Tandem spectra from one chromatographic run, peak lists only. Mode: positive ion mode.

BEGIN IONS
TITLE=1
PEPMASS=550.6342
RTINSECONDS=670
117.9546 20
144.0750 17
234.1768 19
268.2906 16
278.7005 21
284.2816 19
297.2024 18
313.1787 47
314.1778 31
388.8278 18
440.2304 16
459.5565 17
464.3586 21
515.9233 16
526.4697 17
547.8408 16
548.6094 19
550.6275 999
END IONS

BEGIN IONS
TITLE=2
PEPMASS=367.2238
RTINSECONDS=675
105.1169 763
116.9454 726
129.9829 999
130.9957 636
152.9776 999
159.0584 745
163.0604 963
184.0671 999
255.0702 872
267.1673 908
293.1346 872
299.9799 545
324.3209 745
324.3493 908
350.1503 527
351.1935 944
365.1925 599
365.2423 745
END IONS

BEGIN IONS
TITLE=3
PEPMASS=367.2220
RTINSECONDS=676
105.0313 288
124.9373 369
149.0147 288
164.1166 241
195.0588 295
198.9908 241
201.1211 282
267.1642 315
269.1124 369
279.8408 335
284.2915 268
307.1764 268
324.2421 375
324.3155 999
325.3213 375
351.1900 275
365.1282 342
367.2221 402
END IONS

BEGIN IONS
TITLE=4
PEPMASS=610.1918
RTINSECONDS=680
149.0387 92
221.0807 231
239.0897 211
266.9967 79
281.0453 182
285.0077 182
299.0584 143
300.0580 65
311.3042 75
327.9528 59
355.0661 999
356.0683 331
357.0627 147
358.0596 75
400.9807 60
415.0298 143
418.9941 153
489.0524 102
END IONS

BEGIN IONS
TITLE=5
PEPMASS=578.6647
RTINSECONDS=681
175.1223 892
241.1602 785
264.1351 803
273.1644 749
297.2156 767
313.1727 856
319.1957 910
325.0733 856
333.2524 785
410.1835 767
447.2873 927
501.3670 892
505.4469 749
518.7189 999
519.2719 803
575.2959 874
576.3987 927
576.8765 892
END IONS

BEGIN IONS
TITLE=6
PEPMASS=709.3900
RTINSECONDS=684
89.0363 905
115.1131 694
177.1043 552
194.1153 952
203.2060 646
263.1665 764
305.1505 776
311.2944 635
460.3075 705
462.3202 741
463.2874 999
527.2461 576
646.5146 588
647.3091 588
668.2442 588
681.0544 576
694.2169 599
707.5266 599
END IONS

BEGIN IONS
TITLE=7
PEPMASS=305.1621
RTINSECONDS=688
91.0469 263
111.0739 286
113.0529 999
119.0721 280
121.0209 304
133.0646 368
176.0899 304
218.8593 280
220.8624 286
232.2046 298
233.1484 292
236.1198 286
249.1188 304
271.1787 315
275.1542 257
276.1484 269
286.1724 292
303.1791 467
END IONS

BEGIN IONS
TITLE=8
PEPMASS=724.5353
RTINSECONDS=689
151.0763 330
169.0854 310
184.0683 723
201.1236 300
215.1402 271
255.7919 315
279.2716 310
287.2812 300
339.2900 999
340.2916 472
554.9175 290
587.5335 330
681.4825 472
682.4849 305
709.3790 679
710.3780 413
721.6400 428
724.5253 364
END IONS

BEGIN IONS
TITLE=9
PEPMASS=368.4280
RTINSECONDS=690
100.1088 285
129.9774 251
134.9971 331
184.9832 257
187.0400 274
188.1409 240
233.0725 234
267.1606 445
267.1833 251
268.1705 297
284.9994 245
291.7020 377
322.3063 268
324.3254 999
325.3387 257
341.1803 337
366.2576 280
368.4250 719
END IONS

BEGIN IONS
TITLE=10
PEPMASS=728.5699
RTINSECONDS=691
135.1128 210
245.1468 191
265.2598 197
307.2110 220
337.2731 504
338.2740 268
339.2853 999
340.2891 466
356.3462 188
390.2743 259
467.2782 239
587.5490 271
629.3888 194
682.4854 239
709.3822 498
710.3730 194
711.3775 534
725.5792 207
END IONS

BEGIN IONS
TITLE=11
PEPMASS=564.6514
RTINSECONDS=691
134.0879 180
168.1295 198
177.1079 144
208.1160 170
275.0454 202
284.2859 162
291.1452 227
302.2999 191
338.7154 151
387.7257 166
421.3230 151
433.2200 184
519.4036 159
521.4642 184
552.2401 170
562.4133 159
562.4988 166
564.6475 999
END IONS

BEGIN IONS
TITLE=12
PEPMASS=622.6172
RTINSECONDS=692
173.0957 241
186.1191 280
211.0915 304
249.0812 251
263.0693 251
263.1952 246
280.2534 232
301.1698 241
311.2938 618
312.3026 343
313.1774 314
338.3363 338
513.2960 232
602.4738 502
613.0107 227
619.6193 232
620.5159 299
622.6125 999
END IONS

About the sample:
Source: Homo sapiens
Acquired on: maXis
This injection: extract: ethyl acetate then methanol; material: sputum; clinical group: cystic fibrosis
Dataset: Old Sputum Longitudinal
